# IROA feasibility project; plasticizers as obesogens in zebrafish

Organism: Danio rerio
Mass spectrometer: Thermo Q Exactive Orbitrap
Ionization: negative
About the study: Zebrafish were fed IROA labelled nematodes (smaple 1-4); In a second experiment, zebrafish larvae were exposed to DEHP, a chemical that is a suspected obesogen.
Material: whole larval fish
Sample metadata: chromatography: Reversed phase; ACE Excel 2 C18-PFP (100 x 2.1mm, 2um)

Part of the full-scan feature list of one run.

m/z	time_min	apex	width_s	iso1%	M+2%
248.040	3.60	2.2e4	2	-	-
145.051	3.63	1.4e5	5	10	-
111.973	3.64	2.3e4	8	-	-
100.988	3.64	6.0e4	3	-	-
88.901	3.65	1.0e5	2	-	-
290.947	3.66	2.8e4	4	-	-
202.941	3.68	6.2e4	233	-	-
330.922	3.68	2.2e4	2	-	-
440.884	3.68	2.1e4	2	-	-
100.988	3.69	6.9e4	3	-	-
89.011	3.72	1.1e5	2	-	-
103.003	3.72	2.7e4	5	-	-
88.901	3.73	6.9e4	2	-	-
100.985	3.74	2.2e4	2	-	-
100.988	3.75	6.9e4	3	-	-
88.965	3.78	1.6e5	16	-	-
88.902	3.79	5.7e4	1	-	-
88.899	3.80	1.5e5	1	-	-
89.075	3.80	1.5e5	2	-	-
78.958	3.80	2.3e4	1	-	-
230.114	3.81	3.5e4	5	-	-
144.923	3.81	2.1e4	3	-	-
222.096	3.81	2.2e4	4	-	-
144.975	3.81	2.4e4	2	-	-
405.061	3.82	4.1e4	5	-	-
114.019	3.83	2.6e4	6	-	-
374.912	3.83	2.5e4	6	-	-
130.014	3.83	2.2e4	4	-	-
89.075	3.83	1.5e5	1	-	-
89.011	3.83	1.2e5	3	-	-
427.042	3.83	3.3e4	4	-	-
88.901	3.84	8.1e4	4	-	-
100.988	3.84	6.9e4	4	-	-
316.068	3.84	4.7e4	6	-	-
298.916	3.84	3.1e4	5	-	-
337.047	3.84	3.1e4	5	-	-
310.931	3.84	2.5e4	2	-	-
89.075	3.86	1.4e5	2	-	-
88.899	3.86	1.1e5	3	-	-
100.988	3.86	6.7e4	2	-	-
89.024	3.87	3.3e4	12	-	-
89.076	3.87	9.0e4	2	-	-
259.876	3.87	3.5e4	1	-	-
178.977	3.87	2.3e4	15	-	-
100.988	3.88	6.8e4	2	-	-
328.907	3.90	2.6e4	8	-	-
100.988	3.91	5.8e4	2	-	-
530.877	3.92	2.9e4	3	-	-
89.075	3.93	1.2e5	4	-	-
88.901	3.94	1.1e5	2	-	-
88.966	3.95	1.4e5	2	-	-
89.077	3.95	4.2e4	3	-	-
148.025	3.95	2.7e4	6	-	-
144.975	3.95	2.4e4	2	-	-
100.988	3.95	6.8e4	5	-	-
88.899	3.97	1.1e5	4	-	-
117.056	4.00	4.3e4	5	-	-
308.915	4.01	2.2e4	2	-	-
100.988	4.02	6.9e4	8	-	-
184.970	4.02	2.3e4	3	-	-
88.899	4.02	1.1e5	2	-	-
88.966	4.03	1.5e5	12	-	-
89.075	4.03	1.1e5	2	-	-
268.953	4.03	3.1e4	24	-	-
144.976	4.03	2.4e4	1	-	-
88.901	4.03	7.4e4	3	-	-
130.014	4.03	2.5e4	2	-	-
88.965	4.05	1.6e5	3	-	-
118.992	4.05	2.3e4	24	-	-
92.007	4.06	6.6e4	30	-	-
240.928	4.07	8.5e4	251	-	-
88.901	4.09	8.8e4	1	-	-
89.076	4.09	9.0e4	3	-	-
290.947	4.10	2.2e4	2	-	-
259.876	4.11	3.0e4	3	-	-
89.010	4.12	1.6e5	42	-	-
196.921	4.14	5.9e4	253	-	-
88.901	4.15	9.1e4	2	-	-
100.988	4.16	5.9e4	2	-	-
219.893	4.16	2.7e4	2	-	-
103.003	4.16	2.3e4	2	-	-
88.899	4.17	1.5e5	2	-	-
89.011	4.17	1.2e5	2	-	-
144.975	4.19	2.4e4	6	-	-
100.988	4.20	6.8e4	3	-	-
89.075	4.22	9.4e4	1	-	-
100.988	4.22	6.0e4	2	-	-
188.913	4.24	6.5e4	244	-	-
238.878	4.24	2.5e4	1	-	-
222.947	4.25	3.2e4	11	-	-
114.990	4.26	2.3e4	2	-	-
88.966	4.27	1.5e5	6	-	-
89.077	4.28	3.2e4	2	-	-
246.944	4.28	3.1e4	1	-	-
89.075	4.31	1.2e5	1	-	-
88.899	4.31	9.0e4	1	-	-
166.924	4.31	2.5e4	5	-	-
221.941	4.32	2.8e4	3	-	-
88.901	4.33	6.3e4	3	-	-
144.923	4.33	2.2e4	2	-	-
89.011	4.33	1.3e5	4	-	-
100.988	4.35	6.6e4	7	-	-
72.992	4.35	1.6e5	18	-	-
88.899	4.37	1.4e5	2	-	-
92.007	4.37	6.2e4	19	-	-
100.988	4.37	5.9e4	1	-	-
284.917	4.38	4.1e4	127	-	-
259.875	4.40	3.5e4	5	-	-
176.961	4.40	2.9e4	4	-	-
88.901	4.41	1.1e5	2	-	-
424.921	4.42	4.4e4	252	-	-
100.988	4.43	7.0e4	4	-	-
88.965	4.43	1.5e5	15	-	-
238.878	4.44	2.2e4	1	-	-
72.992	4.44	1.5e5	12	-	-
222.947	4.45	2.7e4	16	-	-
328.907	4.45	2.6e4	11	-	-
100.988	4.46	7.3e4	3	-	-
156.962	4.46	2.7e4	2	-	-
222.936	4.46	2.1e4	3	-	-
140.986	4.47	2.6e4	7	-	-
89.074	4.48	1.2e5	2	-	-
144.976	4.48	2.6e4	3	-	-
88.899	4.48	1.0e5	2	-	-
118.992	4.49	2.4e4	9	-	-
100.988	4.50	6.6e4	2	-	-
208.917	4.50	2.2e4	2	-	-
89.075	4.52	1.5e5	1	-	-
172.940	4.52	1.5e5	293	-	-
88.901	4.53	1.1e5	1	-	-
89.011	4.54	1.0e5	2	-	-
100.988	4.54	7.3e4	3	-	-
88.899	4.58	1.3e5	1	-	-
88.901	4.59	1.1e5	1	-	-
89.076	4.59	1.1e5	1	-	-
92.007	4.59	6.2e4	9	-	-
100.988	4.59	5.7e4	2	-	-
530.879	4.61	2.5e4	5	-	-
84.990	4.61	1.2e5	270	-	-
150.962	4.62	2.9e4	4	-	-
100.988	4.63	6.5e4	3	-	-
80.974	4.63	3.6e4	34	-	-
88.965	4.64	1.5e5	7	-	-
72.992	4.64	1.5e5	5	-	-
88.899	4.64	1.2e5	1	-	-
144.976	4.64	2.2e4	4	-	-
131.035	4.65	5.4e4	5	-	-
89.077	4.66	6.1e4	2	-	-
89.075	4.67	1.3e5	1	-	-
100.988	4.67	6.3e4	3	-	-
72.992	4.68	1.5e5	1	-	-
72.992	4.69	1.5e5	2	-	-
178.957	4.70	2.3e4	7	-	-
100.988	4.71	6.7e4	1	-	-
100.988	4.72	5.5e4	1	-	-
89.024	4.72	3.0e4	12	-	-
100.985	4.73	2.5e4	3	-	-
72.992	4.73	1.4e5	2	-	-
111.973	4.74	2.4e4	7	-	-
89.074	4.74	1.2e5	1	-	-
121.030	4.74	2.3e4	3	-	-
88.899	4.75	1.2e5	2	-	-
148.025	4.75	2.2e4	2	-	-
88.965	4.75	1.6e5	10	-	-
100.988	4.75	7.0e4	3	-	-
120.002	4.75	2.1e4	1	-	-
310.932	4.76	2.5e4	1	-	-
88.899	4.77	9.6e4	1	-	-
89.075	4.77	8.5e4	1	-	-
72.992	4.78	1.5e5	2	-	-
89.011	4.78	1.2e5	3	-	-
100.988	4.79	6.2e4	1	-	-
208.917	4.81	2.8e4	2	-	-
88.902	4.82	5.9e4	4	-	-
298.916	4.82	2.2e4	3	-	-
100.988	4.83	6.4e4	3	-	-
100.985	4.83	2.5e4	2	-	-
374.912	4.85	2.3e4	6	-	-
89.077	4.86	5.1e4	3	-	-
89.075	4.88	1.4e5	2	-	-
100.988	4.88	5.8e4	4	-	-
88.899	4.88	1.4e5	2	-	-
88.902	4.89	5.2e4	2	-	-
144.923	4.91	2.4e4	2	-	-
72.992	4.92	1.6e5	12	-	-
202.970	4.93	3.3e4	42	-	-
92.007	4.93	6.7e4	51	-	-
89.075	4.94	1.4e5	2	-	-
88.899	4.94	1.3e5	1	-	-
312.895	4.94	2.9e4	5	-	-
103.003	4.94	2.1e4	2	-	-
224.963	4.94	3.1e4	31	-	-
88.901	4.95	5.8e4	3	-	-
100.988	4.96	6.3e4	3	-	-
208.917	4.96	2.3e4	6	-	-
128.980	4.96	7.5e4	326	-	-
184.970	4.97	2.2e4	4	-	-
100.988	4.97	6.7e4	1	-	-
148.025	4.97	2.3e4	1	-	-
238.877	4.98	2.2e4	4	-	-
